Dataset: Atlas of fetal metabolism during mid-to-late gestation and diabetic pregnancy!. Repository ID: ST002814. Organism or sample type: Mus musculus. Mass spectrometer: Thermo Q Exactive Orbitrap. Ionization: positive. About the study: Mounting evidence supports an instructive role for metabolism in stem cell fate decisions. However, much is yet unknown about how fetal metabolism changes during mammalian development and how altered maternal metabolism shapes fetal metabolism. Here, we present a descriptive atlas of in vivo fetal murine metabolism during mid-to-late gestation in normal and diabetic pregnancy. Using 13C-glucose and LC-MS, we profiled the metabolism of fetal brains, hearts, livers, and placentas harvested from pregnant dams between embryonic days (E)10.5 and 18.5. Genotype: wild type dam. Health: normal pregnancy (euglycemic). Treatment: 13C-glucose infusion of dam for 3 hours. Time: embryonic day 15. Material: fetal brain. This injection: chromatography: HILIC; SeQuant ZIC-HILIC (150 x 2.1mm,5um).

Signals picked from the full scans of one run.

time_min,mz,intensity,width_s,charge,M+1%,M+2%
7.83,330.0721,2.7e5,18,-,-,-
7.83,152.0733,2.6e5,15,-,-,-
7.83,207.1337,2.1e5,12,-,-,-
7.83,519.1778,8.9e4,15,-,-,-
7.83,179.0481,8.1e4,15,-,-,-
7.83,98.9820,7.5e4,27,-,-,-
7.83,89.0705,6.6e4,15,-,-,-
7.83,86.0514,6.1e4,24,-,-,-
7.83,87.0352,5.1e4,12,-,-,-
7.83,128.0705,4.9e4,15,-,-,-
7.88,104.0558,2.1e5,21,-,-,-
7.88,104.0846,1.3e5,24,-,-,-
7.88,148.0396,1.1e5,33,-,-,-
7.88,309.1283,1.0e5,12,-,-,-
7.88,523.1461,8.2e4,15,-,-,-
7.93,98.9835,2.2e5,9,-,-,-
7.93,513.1381,2.0e5,24,-,-,-
7.93,104.0416,2.0e5,18,-,-,-
7.93,104.0764,1.2e5,24,-,-,-
7.93,104.0637,1.1e5,18,-,-,-
7.93,146.1652,7.9e4,33,-,-,-
7.93,425.0425,5.8e4,27,-,-,-
7.93,71.0724,5.4e4,12,-,-,-
7.93,80.9729,5.0e4,27,-,-,-
7.98,148.0113,2.3e5,15,-,-,-
7.98,287.1360,2.1e5,18,-,-,-
7.98,367.2146,1.6e5,18,-,-,-
7.98,148.0415,1.4e5,21,-,-,-
7.98,150.0181,8.9e4,15,-,-,-
7.98,175.0712,7.5e4,24,-,-,-
7.98,149.0148,7.3e4,24,-,-,-
7.98,148.0353,7.0e4,18,-,-,-
7.98,91.2863,6.4e4,15,-,-,-
8.03,339.1073,2.1e5,18,-,-,-
8.03,84.0449,1.8e5,24,-,-,-
8.03,184.2818,1.3e5,27,-,-,-
8.03,156.0417,1.2e5,18,-,-,-
8.03,203.1137,1.1e5,15,-,-,-
8.03,91.7838,8.8e4,18,-,-,-
8.03,674.2210,8.6e4,15,-,-,-
